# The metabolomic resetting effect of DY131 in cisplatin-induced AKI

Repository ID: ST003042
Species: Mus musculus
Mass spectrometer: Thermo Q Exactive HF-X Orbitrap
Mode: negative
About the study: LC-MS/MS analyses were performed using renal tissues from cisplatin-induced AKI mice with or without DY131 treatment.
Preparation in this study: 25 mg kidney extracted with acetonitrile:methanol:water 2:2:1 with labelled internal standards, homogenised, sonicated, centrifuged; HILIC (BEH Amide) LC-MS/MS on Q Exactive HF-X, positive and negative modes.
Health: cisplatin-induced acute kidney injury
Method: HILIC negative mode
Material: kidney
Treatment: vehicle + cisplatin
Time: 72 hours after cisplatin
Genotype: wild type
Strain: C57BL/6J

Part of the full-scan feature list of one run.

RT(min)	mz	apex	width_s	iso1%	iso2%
0.63	329.248	7.5e6	5	-	-
0.63	301.217	7.5e6	3	-	-
0.63	249.007	5.8e6	4	-	-
0.63	227.201	3.7e6	4	-	-
0.63	331.263	2.9e6	5	-	-
0.63	241.216	1.2e6	3	-	-
0.63	555.272	6.8e5	3	-	-
0.63	357.279	6.5e5	4	-	-
0.63	373.295	6.4e5	5	-	-
0.63	293.175	6.0e5	6	-	-
0.63	171.138	6.0e5	4	-	-
0.63	223.170	4.4e5	4	-	-
0.65	254.981	2.4e8	4	6	4
0.65	175.024	1.4e7	5	-	-
0.65	87.007	1.2e6	5	-	-
0.65	876.609	5.7e5	4	-	-
0.65	96.959	4.3e5	11	-	-
0.66	864.573	2.8e6	4	-	-
0.66	850.594	2.6e6	4	55	-
0.68	840.576	1.7e6	4	-	-
0.68	764.523	1.1e6	6	-	-
0.68	141.016	5.6e5	12	-	-
0.68	767.543	3.6e5	4	-	-
0.69	233.012	3.3e5	5	-	-
0.69	121.028	3.1e5	24	-	-
0.69	158.060	3.1e5	8	-	-
0.69	226.986	2.9e5	10	-	-
0.72	114.935	3.7e5	4	-	-
0.74	263.023	5.6e6	5	10	4
0.74	483.116	5.5e5	7	23	-
0.75	819.517	2.6e6	5	43	-
0.75	277.216	7.2e5	5	-	-
0.77	255.232	4.6e7	4	17	1
0.77	253.217	6.2e6	5	-	-
0.77	817.500	3.3e6	4	55	-
0.77	793.500	6.6e5	4	49	-
0.77	795.514	3.3e5	3	-	-
0.77	373.259	2.8e5	4	-	-
0.77	351.220	2.8e5	5	-	-
0.78	95.951	2.0e6	7	-	-
0.78	771.515	1.8e6	4	51	-
0.78	769.500	1.7e6	3	52	-
0.78	251.201	1.6e6	5	-	-
0.78	112.954	1.5e6	5	-	-
0.78	242.012	1.0e6	5	-	-
0.78	241.217	8.5e5	4	-	-
0.78	158.951	3.2e5	4	-	-
0.80	227.201	4.4e6	4	15	-
0.80	135.944	2.9e6	15	-	-
0.80	225.185	1.3e6	4	16	-
0.80	778.511	1.3e6	3	38	-
0.80	223.169	1.0e6	4	-	-
0.80	233.939	4.7e5	4	-	-
0.80	220.987	3.9e5	4	-	-
0.80	249.185	3.9e5	5	-	-
0.81	199.169	2.9e6	4	-	-
0.81	776.496	2.6e6	4	47	-
0.81	197.154	6.0e5	5	-	-
0.81	148.039	6.0e5	15	-	-
0.83	177.039	3.2e6	4	6	-
0.83	127.998	7.5e5	5	-	-
0.83	107.049	3.3e5	4	-	-
0.84	116.927	3.7e5	29	-	-
0.86	171.138	1.1e6	5	13	-
0.86	101.023	3.1e5	22	-	-
0.87	144.029	8.3e5	8	-	-
0.87	154.013	3.4e5	7	-	-
0.89	157.122	1.8e6	5	-	-
0.89	265.056	4.7e5	5	-	-
0.91	114.018	1.8e6	5	-	-
0.92	205.034	2.7e6	7	8	-
0.94	293.063	4.9e6	6	10	10
0.94	106.040	1.7e6	11	6	-
0.94	155.000	1.3e6	44	-	-
0.94	112.003	4.7e5	11	-	-
0.95	158.201	4.6e5	5	8	-
0.97	143.107	2.1e6	5	-	-
0.97	140.985	1.3e6	37	-	-
0.97	243.992	2.8e5	4	-	-
0.98	358.241	4.2e5	4	13	-
1.00	80.916	1.9e7	5	-	-
1.00	78.918	1.5e7	5	-	-
1.00	129.055	3.4e6	5	7	-
1.00	816.577	9.5e5	20	49	-
1.00	293.175	6.9e5	5	17	-
1.00	783.517	3.3e5	8	38	-
1.00	797.533	2.9e5	4	62	-
1.00	279.047	2.8e5	6	-	-
1.01	241.072	3.7e6	4	-	-
1.01	121.039	3.0e6	4	6	-
1.01	483.115	7.4e5	8	21	-
1.01	769.500	6.2e5	4	69	-
1.01	181.061	5.0e5	4	-	-
1.02	773.531	2.0e6	4	49	25
1.02	222.080	9.4e5	6	-	-
1.02	164.034	9.2e5	7	8	-
1.02	738.508	7.5e5	10	55	25
1.02	771.515	7.1e5	4	-	-
1.04	747.518	6.4e6	5	47	13
1.04	145.013	1.4e6	6	-	-
